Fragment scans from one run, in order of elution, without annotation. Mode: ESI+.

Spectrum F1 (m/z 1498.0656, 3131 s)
[
766.6152|100
732.5293|49
716.5176|19
782.6364|12
780.7278|11
792.6710|11
746.7559|10
1439.0660|9
915.6238|9
]

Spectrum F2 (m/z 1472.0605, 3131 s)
[
782.5698|100
690.4647|71
766.6442|50
1454.2004|31
706.5909|25
783.4403|20
758.7070|18
741.1241|9
780.6159|8
732.7345|8
767.7070|7
965.8385|7
1413.0964|7
746.6086|6
707.4362|6
796.5610|6
853.6073|4
791.6777|4
834.7760|4
709.3638|4
]

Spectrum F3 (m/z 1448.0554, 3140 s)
[
690.4984|100
758.5740|45
797.8062|27
438.4240|24
773.6402|18
1375.9568|14
890.6801|9
1389.2036|7
1429.9529|7
692.0824|6
742.5552|6
782.8203|5
]

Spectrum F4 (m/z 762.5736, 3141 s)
[
184.0722|100
186.0763|43
185.0757|39
187.0798|10
]

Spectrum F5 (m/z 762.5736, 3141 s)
[
184.0004|100
185.9909|49
184.9939|47
186.9709|12
]

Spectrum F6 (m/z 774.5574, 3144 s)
[
184.0312|100
756.5404|65
715.5369|43
633.5484|20
591.5685|11
714.6957|5
757.5406|5
496.3217|5
]

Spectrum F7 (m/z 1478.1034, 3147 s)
[
758.6046|100
720.5722|96
759.5903|93
721.5605|77
772.6622|15
773.6803|12
942.7083|10
1420.1564|10
734.5653|10
735.6139|9
904.6462|6
941.5770|5
]

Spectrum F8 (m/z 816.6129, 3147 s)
[
184.0719|100
675.5303|21
631.5568|11
185.0756|5
95.0850|5
]

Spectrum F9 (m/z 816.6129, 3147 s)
[
675.5511|100
631.6053|56
758.5880|30
184.0743|7
630.8223|5
798.5929|5
756.5586|5
]

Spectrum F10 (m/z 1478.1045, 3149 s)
[
758.5585|100
720.5555|80
734.5720|13
772.6772|12
941.6089|6
1419.1373|5
903.5889|5
]

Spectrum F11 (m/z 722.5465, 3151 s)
[
184.0720|100
185.0756|25
186.0762|12
359.2557|6
]

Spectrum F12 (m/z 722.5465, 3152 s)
[
364.2213|100
183.9877|43
359.1923|34
362.2202|23
704.4736|20
184.9745|14
598.6025|8
361.3333|5
]

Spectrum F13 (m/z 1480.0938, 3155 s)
[
759.5927|100
722.5408|90
721.6154|85
760.6757|84
761.7625|60
723.6049|59
724.6354|22
762.5916|22
775.6449|19
1423.0428|18
906.5391|17
737.4592|11
758.5665|11
774.6390|9
738.3912|8
763.2578|8
1463.9208|8
705.6058|8
1426.1694|7
736.6265|7
904.9149|7
465.2855|7
720.5080|7
735.6390|7
676.8887|6
907.6031|5
691.6489|5
884.7488|5
1169.6731|4
883.5560|4
]

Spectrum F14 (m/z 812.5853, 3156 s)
[
184.0720|100
185.0756|37
186.0762|35
124.9992|8
187.0799|7
207.9967|5
]

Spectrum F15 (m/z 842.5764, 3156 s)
[
657.5829|100
656.5858|18
655.5961|12
701.6322|6
184.0028|6
]

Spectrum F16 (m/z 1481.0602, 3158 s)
[
759.6039|100
760.6873|97
721.6812|87
722.5325|66
758.6721|57
761.6428|53
720.6048|50
723.6991|36
735.6497|23
1422.1871|19
775.6564|16
773.5981|15
736.6134|10
737.7378|9
478.4700|9
904.7596|8
774.7657|8
944.7444|6
942.7655|6
943.7814|4
905.7047|4
847.8773|4
]

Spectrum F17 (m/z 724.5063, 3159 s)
[
365.2254|100
364.2315|73
366.2309|52
706.5414|37
360.2201|30
361.2760|23
359.1875|21
583.5831|15
184.0311|5
]

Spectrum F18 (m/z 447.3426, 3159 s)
[
289.0733|100
141.0774|81
307.1216|39
85.0952|26
99.0934|17
431.0529|16
148.9565|8
]

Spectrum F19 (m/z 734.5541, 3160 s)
[
184.0404|100
185.0432|25
185.9951|10
350.2720|6
]

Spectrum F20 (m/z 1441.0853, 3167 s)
[
721.5832|100
722.6502|59
720.6686|50
735.6645|15
736.7319|12
904.8279|10
734.6754|7
905.7871|7
]

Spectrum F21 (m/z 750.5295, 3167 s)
[
389.2377|100
388.2621|64
390.2098|60
732.5410|46
362.2333|25
363.2679|19
609.5153|17
361.2665|12
183.9894|10
]

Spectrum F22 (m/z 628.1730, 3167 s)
[
237.0776|100
239.0741|42
238.0781|29
357.0652|5
]

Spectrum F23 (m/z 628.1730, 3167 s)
[
237.0363|100
238.9890|54
238.0251|35
313.1301|16
311.1074|13
341.2615|12
611.1966|9
610.5239|7
312.1103|7
]

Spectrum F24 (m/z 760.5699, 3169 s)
[
184.0314|100
185.0300|29
185.9799|10
]

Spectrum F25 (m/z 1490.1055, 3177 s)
[
758.5854|100
732.5342|91
772.6369|16
746.6498|13
915.6833|5
1431.1940|5
941.6050|5
]

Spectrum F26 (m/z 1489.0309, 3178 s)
[
782.6293|100
706.5529|89
783.7389|89
707.5635|84
758.8204|22
721.6531|18
730.5271|18
759.7621|17
1430.0331|15
769.7725|12
720.7216|12
731.5587|11
797.7633|10
796.8002|9
784.6992|9
740.5952|8
942.8503|7
681.4301|7
672.5281|6
704.4930|6
600.7757|5
756.6234|5
599.5734|5
741.7061|5
772.7517|5
968.3605|5
679.6700|5
868.9491|4
889.8101|4
965.7029|4
]

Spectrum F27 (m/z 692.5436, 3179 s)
[
184.0719|100
185.0755|26
186.0762|11
]

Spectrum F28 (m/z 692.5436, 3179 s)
[
184.0373|100
185.0046|31
186.0229|12
551.5430|8
451.3512|6
]

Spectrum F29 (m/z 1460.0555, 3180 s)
[
703.6379|100
941.5645|52
758.4441|32
782.5903|25
759.5607|18
809.6459|13
940.4667|12
843.7572|11
755.7032|10
717.8090|7
771.6013|7
783.5059|6
1402.2258|6
1277.4989|6
772.5492|6
808.7467|5
669.5027|4
]

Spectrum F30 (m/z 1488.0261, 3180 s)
[
706.5873|100
782.5994|84
1429.0048|39
730.5916|31
720.6429|13
965.6193|13
796.6451|11
906.5469|8
758.7006|6
808.7450|6
810.7631|6
694.6349|6
740.0403|5
759.6383|5
816.6499|5
748.6401|5
941.6527|5
705.4633|4
680.4464|4
769.6606|4
]

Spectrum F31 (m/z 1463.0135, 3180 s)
[
758.5510|100
705.7451|98
759.6218|77
942.7426|75
941.7208|56
742.6300|34
732.6343|33
703.6054|32
760.6967|32
692.1438|32
943.6749|27
743.6731|22
731.7893|21
704.6567|20
785.5606|19
720.6165|16
654.4989|16
599.5367|15
810.8605|14
740.7004|14
784.4494|13
680.5891|13
719.6491|13
774.7819|12
747.7787|12
915.6431|11
1403.6899|10
717.5662|10
1416.0100|10
756.6194|9
790.5316|9
862.6948|8
789.7075|8
773.4224|8
746.8707|7
735.8125|6
]

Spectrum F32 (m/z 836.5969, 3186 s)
[
184.0112|100
651.5656|48
185.0026|24
186.0115|9
]

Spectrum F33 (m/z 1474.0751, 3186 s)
[
784.6050|100
690.5364|77
798.6978|17
783.6414|14
691.5167|11
704.5848|10
967.6619|9
782.6666|7
1415.0476|7
692.5764|6
]

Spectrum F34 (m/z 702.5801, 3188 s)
[
522.5204|100
184.0719|67
284.2922|34
266.2830|18
256.2613|16
302.3033|12
504.5125|7
]

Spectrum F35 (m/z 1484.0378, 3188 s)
[
601.5800|100
743.6947|57
600.6095|53
742.4335|46
741.3446|45
1421.8893|33
690.5898|32
676.6284|29
722.3918|28
794.6771|21
782.6810|21
809.5328|21
314.3095|19
599.7411|18
763.8101|18
740.4556|18
883.8007|18
788.6421|17
778.6172|17
764.7196|16
702.7452|16
675.5084|16
720.6785|15
1303.8281|15
732.6326|13
874.5890|13
744.8323|11
368.1911|11
808.6921|11
1465.9598|11
1425.1447|10
603.6415|10
761.9702|10
822.4498|9
760.6382|9
762.7355|8
]

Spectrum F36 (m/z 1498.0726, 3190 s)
[
808.5925|100
690.5139|51
822.6603|14
704.6452|10
991.6632|7
]

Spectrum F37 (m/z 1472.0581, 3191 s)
[
782.5598|100
690.5395|68
796.6448|12
704.5715|9
1413.0857|7
873.6785|5
965.7031|5
]

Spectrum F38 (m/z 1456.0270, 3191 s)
[
716.5286|100
599.6047|95
575.4684|57
740.6909|49
734.8318|45
733.6851|43
721.7694|36
735.5995|36
738.9023|32
690.4940|28
766.6433|27
454.4579|24
720.8113|21
1409.9565|19
749.7805|19
780.6787|17
891.8099|17
709.6705|15
750.6598|15
676.4624|14
765.6908|11
760.5851|10
905.6691|10
839.5237|8
1197.8917|7
1312.0017|7
1396.9929|6
]

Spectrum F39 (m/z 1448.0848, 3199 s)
[
758.5612|100
690.5173|73
772.5543|13
704.6302|11
941.6936|6
1389.0115|6
873.6134|5
]

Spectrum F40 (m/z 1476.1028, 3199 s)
[
785.7016|100
691.5338|79
786.6082|69
784.6389|59
690.5296|46
692.5289|41
1417.1111|13
799.5997|12
705.5941|10
798.8196|9
706.5970|7
800.7399|7
704.7234|6
968.7239|6
874.5405|5
969.6547|4
]

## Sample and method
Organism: Mus musculus
Strain: C57BL/6J
Method: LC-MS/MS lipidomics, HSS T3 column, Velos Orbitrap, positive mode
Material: lung
Data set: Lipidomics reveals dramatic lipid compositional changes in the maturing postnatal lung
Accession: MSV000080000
